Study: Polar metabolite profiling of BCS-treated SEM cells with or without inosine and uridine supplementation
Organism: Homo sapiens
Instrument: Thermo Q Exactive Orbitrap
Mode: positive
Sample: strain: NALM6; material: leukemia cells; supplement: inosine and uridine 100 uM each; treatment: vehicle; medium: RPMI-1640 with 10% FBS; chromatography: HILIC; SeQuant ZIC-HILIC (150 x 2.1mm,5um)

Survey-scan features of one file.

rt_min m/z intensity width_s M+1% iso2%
6.61 227.066 1.0e6 13 - -
6.66 166.053 3.2e6 13 6 5
6.68 172.067 1.1e6 14 - -
6.74 116.071 3.9e7 36 - -
6.74 235.092 2.4e6 16 9 -
6.74 122.096 1.3e6 37 - -
6.76 203.066 1.7e6 19 9 -
6.80 185.056 2.0e6 15 9 -
6.82 247.057 3.4e6 15 7 -
6.89 130.159 2.6e6 30 - -
6.91 323.012 6.7e6 15 7 9
6.91 319.005 1.7e6 15 12 10
6.95 381.150 1.2e6 20 - -
6.99 192.050 2.7e7 27 7 1
6.99 403.131 1.3e6 22 18 -
7.01 122.081 1.9e8 24 5 -
7.01 180.087 3.1e6 30 7 -
7.01 284.133 1.4e6 40 - -
7.03 104.071 1.2e7 24 - -
7.03 74.096 2.8e6 35 - -
7.05 122.085 1.4e6 13 - -
7.07 122.077 1.3e6 13 - -
7.07 247.140 1.2e6 23 - -
7.13 130.159 2.5e6 7 - -
7.24 122.096 1.3e6 14 - -
7.28 132.066 1.7e7 5 - -
7.30 125.000 1.2e6 6 - -
7.34 104.107 6.1e6 10 - -
7.36 219.097 1.7e6 23 - -
7.36 124.087 1.4e6 40 9 -
7.38 133.074 1.6e6 6 - -
7.38 217.082 1.1e6 23 - -
7.39 120.065 6.2e6 7 - -
7.43 441.162 1.9e7 14 23 3
7.43 122.096 1.8e6 52 - -
7.43 122.084 1.4e6 22 - -
7.43 296.131 1.0e6 116 - -
7.45 118.086 9.4e6 90 - -
7.45 130.159 3.2e6 34 - -
7.47 280.091 3.6e6 20 - -
7.49 284.106 2.3e6 22 - -
7.49 411.120 2.2e6 11 - -
7.49 258.091 2.2e6 19 - -
7.49 132.116 1.7e6 11 - -
7.49 132.034 1.6e6 7 - -
7.49 132.061 1.0e6 7 - -
7.51 412.116 8.2e6 13 17 -
7.51 257.999 2.6e6 8 - -
7.51 262.103 1.2e6 15 - -
7.53 133.069 1.0e7 9 14 -
7.53 132.080 6.3e6 6 - -
7.53 258.124 4.8e6 25 - -
7.53 258.121 4.1e6 17 - -
7.53 132.082 3.6e6 6 - -
7.53 132.081 3.3e6 21 - -
7.53 132.036 2.1e6 17 - -
7.53 98.984 1.3e6 13 - -
7.53 258.132 1.3e6 14 - -
7.55 120.065 1.3e7 9 - -
7.55 666.131 1.1e6 16 28 -
7.59 258.109 7.9e8 22 9 1
7.59 132.076 4.6e8 19 5 -
7.59 132.066 2.0e8 21 - -
7.59 104.107 1.1e7 22 6 -
7.59 133.074 5.2e6 16 7 -
7.59 125.000 4.5e6 20 - -
7.59 362.083 3.9e6 20 - -
7.59 259.107 2.8e6 21 - -
7.59 442.127 1.8e6 15 22 -
7.59 389.179 9.9e5 13 - -
7.61 86.060 5.4e6 21 5 -
7.61 184.073 3.2e6 24 - -
7.61 114.066 1.3e6 17 - -
7.62 129.066 4.1e6 9 - -
7.62 446.053 3.0e6 15 - -
7.62 132.072 2.6e6 14 - -
7.62 114.055 1.6e6 17 - -
7.64 125.076 7.1e6 17 - -
7.64 233.077 2.5e6 14 - -
7.64 448.050 1.8e6 15 - -
7.64 497.059 1.7e6 16 - -
7.64 258.128 1.6e6 13 - -
7.64 86.096 1.2e6 22 - -
7.64 285.046 1.0e6 16 - -
7.64 361.086 1.0e6 24 - -
7.66 120.065 1.8e7 14 5 -
7.66 116.070 9.7e6 8 - -
7.66 713.065 8.1e6 15 7 89
7.66 711.068 6.4e6 15 - -
7.66 717.059 3.5e6 15 - -
7.66 709.071 3.4e6 15 10 -
7.66 338.341 3.4e6 29 28 -
7.66 444.056 2.6e6 15 - -
7.66 210.061 2.4e6 13 - -
7.66 124.087 1.9e6 14 - -
7.66 132.086 1.8e6 17 - -
7.66 432.143 1.8e6 13 - -
7.66 74.060 1.5e6 15 - -
7.66 501.053 1.5e6 16 - -
7.68 203.066 1.5e7 13 8 -
7.68 174.040 1.0e7 15 8 -
7.68 102.055 5.0e6 52 7 -
7.68 338.049 4.1e6 15 - -
7.68 340.046 3.1e6 15 - -
7.68 132.072 2.8e6 5 - -
7.68 336.052 2.2e6 15 - -
7.68 257.999 2.1e6 5 - -
7.68 719.056 1.6e6 15 - -
7.68 258.217 1.4e6 8 - -
7.68 189.037 1.3e6 8 - -
7.68 177.043 1.3e6 14 - -
7.68 209.077 1.3e6 17 - -
7.68 213.098 1.3e6 26 - -
7.68 393.049 1.3e6 14 - -
7.68 132.116 1.2e6 9 - -
7.68 179.040 1.2e6 14 - -
7.68 314.107 1.2e6 13 - -
7.68 391.052 1.1e6 16 - -
7.68 146.045 1.1e6 10 - -
7.68 442.059 1.1e6 16 - -
7.68 355.067 1.0e6 16 - -
7.68 177.039 1.0e6 8 - -
7.68 287.043 9.9e5 11 - -
7.70 185.056 2.7e6 11 - -
7.70 499.056 2.3e6 14 - -
7.70 232.042 1.9e6 17 - -
7.70 250.092 1.5e6 21 - -
7.70 342.044 1.4e6 15 - -
7.70 307.065 1.3e6 16 - -
7.70 319.063 1.2e6 14 - -
7.70 107.065 1.2e6 13 - -
7.70 386.128 1.0e6 11 - -
7.70 261.060 1.0e6 11 - -
7.72 94.062 3.0e6 9 - -
7.72 208.045 1.0e6 17 - -
7.74 90.055 5.0e7 10 3 -
7.74 212.095 1.7e7 22 - -
7.74 348.070 8.6e6 14 11 -
7.74 332.561 3.5e6 8 29 -
7.74 410.073 2.1e6 23 17 -
7.76 170.058 2.2e7 16 5 -
7.76 196.081 1.1e6 10 - -
7.78 130.050 8.9e6 6 - -
7.78 104.107 7.4e6 16 - -
7.78 281.097 2.5e6 15 12 -
7.78 136.062 1.6e6 31 - -
7.80 118.086 6.5e6 5 - -
7.85 118.086 7.0e6 9 - -
7.85 141.999 1.3e6 18 - -
7.87 84.044 3.0e6 6 - -
7.89 146.092 1.2e6 20 - -
7.93 664.115 1.0e7 21 26 -
7.95 130.050 1.5e8 6 - -
7.97 84.044 7.6e6 6 - -
7.97 122.081 5.5e6 6 - -
7.97 101.071 2.6e6 7 - -
7.97 100.112 1.6e6 65 - -
7.97 123.055 1.4e6 28 - -
7.99 437.092 1.3e6 16 17 -
8.03 128.018 2.6e6 5 - -
8.05 131.053 1.3e7 18 3 23
8.07 130.050 2.3e8 15 5 1
8.07 147.076 2.0e8 17 6 1
8.07 84.044 1.2e7 13 - -
8.07 132.065 1.1e7 10 - -
8.07 101.071 3.5e6 15 5 -
8.07 148.073 1.6e6 15 - -
8.08 171.076 6.3e6 20 9 -
8.08 773.075 1.5e6 16 - -
8.10 110.027 1.4e7 9 3 4
8.10 122.081 6.2e6 6 - -
8.10 167.048 2.4e6 16 - -
8.10 108.011 1.1e6 10 - -
8.10 626.079 1.1e6 10 - -
8.12 126.022 1.0e8 13 2 5
8.12 249.108 1.6e6 44 - -
8.12 144.982 1.4e6 23 - -
8.12 148.004 1.4e6 24 - -
8.12 501.066 1.4e6 11 - -
8.12 92.016 1.1e6 11 - -
8.14 251.036 6.4e6 13 - -
8.14 266.087 1.1e6 17 - -
8.16 122.081 5.3e6 11 - -
8.16 361.182 1.6e6 24 19 -
8.18 133.061 2.8e7 8 - -
8.18 132.065 8.9e6 13 - -
8.20 141.018 6.2e6 18 - -
8.20 394.078 1.3e6 18 16 -
8.20 447.190 1.0e6 21 30 -
8.22 233.076 8.2e6 20 9 -
8.22 377.087 1.1e6 22 - -
8.24 104.071 2.4e6 9 - -
8.24 194.066 2.4e6 21 - -
8.26 177.039 2.4e7 20 7 -
8.26 446.186 5.5e6 20 - -
8.26 129.018 3.4e6 18 - -
8.26 95.013 2.4e6 17 6 -
8.28 333.086 1.5e7 21 12 5
8.28 336.089 4.3e6 23 13 -
8.28 360.060 2.6e6 20 - -
8.28 191.066 1.8e6 18 9 -
8.28 276.071 1.6e6 20 - -
8.28 368.081 1.5e6 17 14 -
8.29 361.056 1.1e7 20 13 3
8.29 383.038 6.7e6 16 15 -
8.29 378.083 3.6e6 23 17 -
8.29 199.021 3.4e6 16 7 -
8.29 210.061 1.6e6 18 - -
8.29 382.042 1.6e6 16 - -
8.29 232.042 1.4e6 21 - -
8.31 263.087 4.7e6 10 10 -
8.31 102.055 3.8e6 17 - -
8.31 104.071 3.0e6 14 - -
8.33 122.081 3.6e6 11 - -
8.35 133.061 6.6e7 11 4 1
8.35 87.055 5.5e6 13 3 -
8.35 116.034 2.9e6 13 - -
8.35 347.071 1.2e6 14 - -
8.37 154.074 4.4e6 5 - -
8.37 76.039 4.2e6 6 - -
8.37 294.081 1.3e6 21 14 -
8.37 493.110 1.2e6 10 31 -
8.39 148.060 1.6e8 5 - -
8.39 184.005 1.8e6 6 - -
8.41 156.042 1.1e6 14 - -
8.43 84.044 2.7e7 6 4 -
8.43 125.000 2.9e6 19 - -
8.43 148.053 2.2e6 9 - -
8.45 184.073 5.8e8 28 5 1
8.45 508.110 1.6e6 11 27 -
8.45 219.097 1.3e6 15 - -
8.47 148.060 4.3e8 6 6 1
8.47 136.064 4.1e6 7 - -
8.47 131.034 2.2e6 13 - -
8.47 185.071 2.1e6 26 - -
8.47 130.055 1.2e6 10 - -
8.49 84.044 3.0e7 7 4 -
8.49 102.055 2.5e7 13 5 -
8.49 154.074 1.4e7 11 - -
8.49 184.066 4.6e6 25 - -
8.49 184.006 2.2e6 11 - -
8.49 184.139 2.1e6 14 - -
8.49 149.058 1.7e6 11 - -
8.49 130.045 1.4e6 10 - -
8.49 130.045 1.2e6 9 - -
8.49 184.059 1.1e6 11 - -
8.50 367.139 1.0e7 9 10 -
8.50 184.065 4.0e6 14 - -
8.50 206.055 3.8e6 14 - -
8.50 148.012 1.3e6 15 - -
8.52 148.068 1.1e6 14 - -
8.54 184.084 1.5e6 30 - -
8.54 238.045 9.9e5 11 - -
8.56 76.039 1.3e7 13 3 -
8.56 216.063 1.2e7 13 6 2
8.58 162.076 4.5e6 6 - -
8.58 118.061 2.9e6 19 - -
8.62 399.144 5.3e6 21 17 5
8.62 110.057 2.0e6 14 - -
8.62 184.007 1.6e6 15 - -
8.64 106.050 5.2e6 14 3 -
8.66 688.134 1.9e6 15 26 14
8.68 162.076 7.6e6 6 - -
8.68 102.055 6.0e6 15 - -
8.68 220.081 1.9e6 29 11 -
8.70 144.065 1.3e6 48 8 -
8.71 505.069 6.0e7 16 21 8
8.71 508.073 2.0e7 16 17 9
8.71 263.087 6.8e6 16 12 1
8.71 176.103 3.2e6 15 - -
8.71 159.076 3.1e6 15 7 -
8.71 139.055 2.1e6 16 - -
8.71 184.142 1.1e6 10 - -
8.73 76.039 5.7e6 11 - -
8.73 306.075 2.2e6 14 11 6
8.73 98.984 1.3e6 25 - -
8.73 527.052 1.3e6 20 26 -
8.77 134.045 4.0e6 18 5 -
8.77 180.087 2.6e6 28 8 -
8.77 477.081 1.4e6 24 - -
8.79 173.021 2.5e6 14 - -
8.85 410.073 1.8e6 20 16 -
8.85 437.092 9.8e5 33 - -
8.87 419.081 1.6e6 20 26 -
8.89 166.071 7.1e6 6 - -
8.89 130.159 2.3e6 14 - -
8.89 250.092 1.8e6 25 - -
8.89 459.073 1.3e6 16 20 -
8.96 205.082 1.2e6 15 - -
8.98 245.113 2.5e6 17 11 -
9.04 262.050 5.7e6 43 5 -
9.04 269.099 1.2e6 224 - -
9.06 428.036 3.1e6 22 11 -
9.06 130.159 2.7e6 10 - -
9.08 608.089 8.9e6 16 21 5
9.10 630.070 1.2e6 17 25 -
9.12 138.055 2.4e6 17 10 -
9.14 204.087 5.9e6 16 9 -
9.18 166.071 4.2e7 20 5 1
9.18 228.196 1.9e6 354 - -
9.21 130.159 2.7e6 146 10 -
9.21 275.087 2.5e6 20 - -
9.21 226.180 1.6e6 285 - -
9.23 165.087 5.4e6 5 - -
9.23 231.097 2.4e6 16 11 -
9.23 184.066 1.5e6 18 - -
9.23 321.092 1.1e6 5 - -
9.23 191.066 1.0e6 29 - -
9.27 293.097 1.9e7 17 10 2
9.27 365.105 1.3e6 18 - -
9.29 360.113 1.7e6 27 14 -
9.31 102.055 3.5e6 66 - -
9.31 120.065 2.7e6 36 - -
9.31 122.081 1.5e6 84 - -
9.31 349.054 1.3e6 13 - -
9.33 210.061 1.2e7 20 7 2
9.33 192.050 1.1e7 21 6 2
9.33 233.027 6.8e6 16 7 -
9.33 224.076 2.7e6 50 - -
9.33 184.066 1.1e6 25 - -
9.35 174.040 3.2e6 31 8 -
9.35 365.068 2.5e6 25 13 -
9.35 161.128 2.5e6 24 8 -
9.35 230.066 1.8e6 35 10 -
9.35 248.076 1.5e6 15 13 -
9.39 165.087 1.0e7 5 - -
9.39 278.086 3.4e6 5 - -
9.39 402.087 2.8e6 5 - -
9.39 384.077 2.0e6 5 - -
9.39 321.092 2.0e6 5 - -
9.39 322.076 1.8e6 5 - -
9.39 296.097 1.4e6 15 - -
9.39 206.066 1.4e6 20 - -
9.39 407.042 1.2e6 5 - -
9.39 365.082 1.2e6 8 - -
9.39 289.054 1.1e6 5 - -
9.39 340.087 1.0e6 5 - -
9.39 428.083 1.0e6 18 - -
9.39 131.034 1.0e6 24 - -
9.39 232.081 9.9e5 23 - -
9.44 363.053 1.1e6 34 16 -
9.46 231.011 6.2e6 14 7 -
9.46 402.087 1.6e6 5 - -
9.46 112.039 1.0e6 75 - -
9.48 338.341 2.5e6 194 23 -
9.50 400.144 4.9e6 17 14 4
9.50 382.134 1.8e6 17 16 -
9.52 263.123 2.3e6 14 12 -
9.64 335.073 1.7e6 14 10 -
9.75 165.088 5.8e6 7 - -
9.75 104.107 1.9e6 31 - -
9.95 347.058 1.6e6 24 - -
9.99 261.071 2.5e6 16 11 -
10.03 342.103 1.9e6 17 12 -
10.06 231.011 4.9e6 56 - -
10.06 136.062 1.6e6 8 - -
10.06 442.063 1.2e6 50 16 -
10.12 405.009 2.8e6 15 10 -
10.12 584.088 1.8e6 14 19 6
10.12 422.035 1.1e6 17 12 -
10.14 226.056 5.7e6 26 6 -
10.16 737.993 3.4e6 16 32 19
10.20 136.062 3.6e6 20 5 -
10.20 291.129 1.7e6 13 11 -
10.22 508.003 2.4e7 17 12 3
10.22 529.972 6.5e6 16 24 16
10.24 570.998 3.2e6 19 26 16
10.30 212.095 1.2e7 195 8 5
10.32 382.078 2.4e6 22 12 -
10.61 242.642 2.3e6 19 25 -
11.00 247.056 1.5e6 16 10 -
11.06 165.088 3.9e6 59 - -
11.06 156.077 2.7e6 43 - -
11.06 262.050 2.0e6 66 - -
11.06 366.066 1.2e6 16 14 -
11.20 263.087 1.2e6 13 10 -
11.21 428.083 1.8e6 19 14 6
11.27 201.039 1.5e6 15 8 -
11.37 502.002 4.2e6 16 10 -
11.39 484.975 5.9e6 15 10 3
11.39 506.943 2.2e6 16 26 16
11.39 547.972 1.9e6 15 25 16
11.39 384.076 1.2e6 16 14 -
11.39 307.077 1.1e6 13 11 -
11.43 215.016 1.6e6 19 - -
11.75 361.039 1.2e6 20 14 -
11.75 505.960 9.9e5 20 29 -
11.77 483.992 2.7e6 19 11 3
12.20 156.077 2.8e6 24 - -
12.22 165.088 4.2e6 118 - -
12.30 133.097 1.2e6 21 - -
12.34 156.077 2.7e6 11 - -
12.44 523.998 1.6e6 23 - -
12.55 156.077 2.8e6 7 - -
12.71 366.066 1.3e6 18 14 -
12.77 156.077 2.8e6 16 - -
12.93 156.077 2.8e6 13 - -
13.11 322.076 2.4e7 13 12 2
13.11 344.058 2.0e7 14 12 3
13.11 665.127 6.1e6 11 24 6
